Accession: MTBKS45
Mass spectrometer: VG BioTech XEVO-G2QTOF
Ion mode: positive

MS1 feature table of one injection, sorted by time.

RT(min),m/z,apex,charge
2.46,225.078,3.9e2,-
2.46,223.056,4.6e2,-
2.46,146.063,3.5e2,-
2.47,223.054,5.0e2,-
2.48,237.030,4.0e2,-
2.49,202.109,3.4e2,-
2.51,89.505,3.5e2,-
2.51,319.133,6.4e2,-
2.51,229.153,4.9e2,-
2.51,154.992,3.6e2,-
2.51,319.137,7.4e2,-
2.52,225.075,3.4e2,-
2.53,156.967,3.7e2,-
2.54,355.108,7.2e2,-
2.55,158.079,8.3e2,-
2.55,355.116,8.0e2,-
2.55,171.994,4.4e2,-
2.55,112.019,4.7e2,-
2.55,472.203,3.7e2,-
2.57,112.020,3.8e2,-
2.57,155.071,4.3e2,-
2.57,199.062,7.1e2,1
2.58,159.964,4.0e2,-
2.58,199.989,3.4e2,-
2.59,130.066,5.8e2,-
2.60,112.019,4.0e2,-
2.60,154.990,4.4e2,-
2.63,156.966,3.7e2,-
2.64,342.212,4.3e2,-
2.64,238.095,4.5e2,-
2.65,342.218,3.6e2,-
2.65,112.021,3.5e2,-
2.65,156.968,3.8e2,-
2.66,159.964,4.1e2,-
2.67,199.989,5.6e2,-
2.67,169.978,5.6e2,-
2.69,166.086,3.9e2,-
2.69,184.986,3.6e2,-
2.70,182.985,6.4e2,-
2.71,182.987,6.6e2,-
2.71,284.997,6.2e2,-
2.71,261.130,4.1e2,-
2.72,213.037,5.6e2,-
2.73,182.985,5.5e2,-
2.73,284.992,5.6e2,-
2.73,159.965,3.9e2,-
2.73,158.004,6.2e2,-
2.74,184.987,3.5e2,-
2.76,112.019,4.8e2,-
2.78,166.087,3.8e2,-
2.79,89.507,4.8e2,-
2.79,199.990,3.6e2,-
2.79,147.065,3.4e2,-
2.81,209.090,5.6e2,-
2.81,118.067,3.8e2,-
2.81,170.062,6.5e2,-
2.81,221.093,6.1e2,-
2.81,409.191,3.9e2,-
2.82,203.083,6.8e2,1
2.82,118.064,3.9e2,-
2.82,258.011,5.0e2,-
2.82,209.094,4.3e2,-
2.82,171.995,4.2e2,-
2.82,307.169,7.8e2,-
2.82,220.085,3.6e2,-
2.82,110.020,6.8e2,-
2.82,207.101,4.7e2,-
2.82,175.089,4.0e2,-
2.83,192.067,6.3e2,-
2.84,159.964,4.2e2,-
2.84,277.172,6.8e2,-
2.85,158.008,5.4e2,-
2.85,334.036,4.9e2,-
2.86,158.004,4.7e2,-
2.86,171.994,4.9e2,-
2.87,159.968,3.8e2,-
2.88,199.988,3.9e2,-
2.88,137.025,8.1e2,-
2.88,184.987,4.0e2,-
2.89,339.990,8.3e2,-
2.89,177.057,3.7e2,-
2.90,279.136,5.9e2,-
2.91,158.004,5.6e2,-
2.91,159.964,4.1e2,-
2.91,112.019,4.8e2,-
2.91,89.507,4.8e2,-
2.92,171.996,3.7e2,-
2.92,199.986,4.1e2,-
2.93,180.053,4.7e2,-
2.94,162.040,3.5e2,-
2.95,89.505,3.3e2,-
2.95,283.171,5.4e2,-
2.95,171.994,4.7e2,-
2.96,182.987,6.8e2,-
2.96,154.992,3.6e2,-
2.96,89.508,5.5e2,-
2.96,171.153,3.9e2,-
2.97,283.176,7.1e2,1
2.97,158.001,3.8e2,-
2.99,156.966,4.0e2,-
2.99,263.136,7.5e2,-
2.99,113.965,5.6e2,-
3.01,205.095,5.5e2,-
3.01,96.963,5.0e2,-
3.01,341.140,5.4e2,-
3.02,154.993,3.8e2,-
3.02,199.990,4.5e2,-
3.03,277.171,4.0e2,-
3.04,279.136,5.6e2,-
3.04,171.993,5.1e2,-
3.04,159.966,4.4e2,-
3.04,137.990,3.6e2,-
3.04,169.979,5.8e2,-
3.05,199.990,4.2e2,-
3.05,112.018,5.3e2,-
3.05,184.987,3.8e2,-
3.06,171.152,3.4e2,-
3.06,130.010,3.4e2,-
3.06,159.961,4.8e2,-
3.07,207.063,3.6e2,-
3.07,171.997,5.2e2,-
3.08,182.985,6.8e2,-
3.09,156.968,4.2e2,-
3.09,252.109,8.0e2,-
3.09,199.988,4.5e2,-
3.09,202.127,5.2e2,-
3.10,130.160,4.6e2,-
3.11,158.003,5.4e2,-
3.11,130.158,3.5e2,-
3.11,89.508,6.1e2,-
3.11,171.997,3.6e2,-
3.11,171.147,3.4e2,-
3.12,159.965,3.8e2,-
3.12,130.161,4.5e2,-
3.12,169.980,3.5e2,-
3.15,504.989,4.1e2,-
3.15,817.174,4.0e2,-
3.15,391.099,3.8e2,-
3.15,370.120,5.7e2,-
3.16,259.127,5.7e2,1
3.16,239.046,3.4e2,-
3.16,189.049,6.5e2,-
3.16,391.092,3.6e2,-
3.16,146.061,8.2e2,1
3.16,351.098,4.2e2,-
3.16,423.030,4.9e2,-
3.16,259.123,4.1e2,-
3.17,174.039,3.6e2,-
3.17,502.995,4.3e2,-
3.17,407.065,3.9e2,-
3.18,158.002,4.1e2,-
3.18,327.202,7.0e2,-
3.18,219.105,3.5e2,-
3.19,165.055,6.5e2,1
3.19,171.994,4.4e2,-
3.20,199.990,4.6e2,-
3.20,158.004,3.6e2,-
3.20,219.102,7.8e2,-
3.20,154.990,4.2e2,-
3.21,169.979,5.5e2,-
3.21,116.071,6.4e2,-
3.21,369.118,4.1e2,-
3.24,422.140,4.7e2,-
3.24,159.965,4.1e2,-
3.24,171.994,6.5e2,-
3.24,89.508,5.2e2,-
3.24,440.146,4.3e2,-
3.24,154.990,3.3e2,-
3.25,156.966,3.5e2,-
3.25,182.985,6.7e2,-
3.25,199.990,4.6e2,1
3.26,159.965,4.8e2,-
3.27,171.994,5.1e2,-
3.27,169.978,6.7e2,-
3.28,89.508,6.7e2,-
3.29,158.004,6.7e2,-
3.29,156.967,4.3e2,-
3.29,207.065,5.7e2,-
3.30,199.988,4.3e2,-
3.30,154.992,4.1e2,-
3.31,207.060,4.9e2,-
3.31,116.071,7.4e2,-
3.33,98.513,3.5e2,-
3.33,154.989,3.5e2,-
3.33,159.963,4.0e2,-
3.33,184.985,3.4e2,-
3.34,158.001,3.5e2,-
3.34,156.966,3.4e2,-
3.34,147.044,3.5e2,-
3.34,96.961,4.5e2,-
3.35,177.055,4.4e2,-
3.35,113.966,4.5e2,-
3.35,245.161,3.6e2,-
3.35,303.132,4.6e2,-
3.35,154.993,4.0e2,-
3.36,465.185,4.1e2,-
3.36,112.018,7.7e2,-
3.36,208.069,5.6e2,-
3.36,175.038,4.5e2,-
3.36,432.188,4.1e2,-
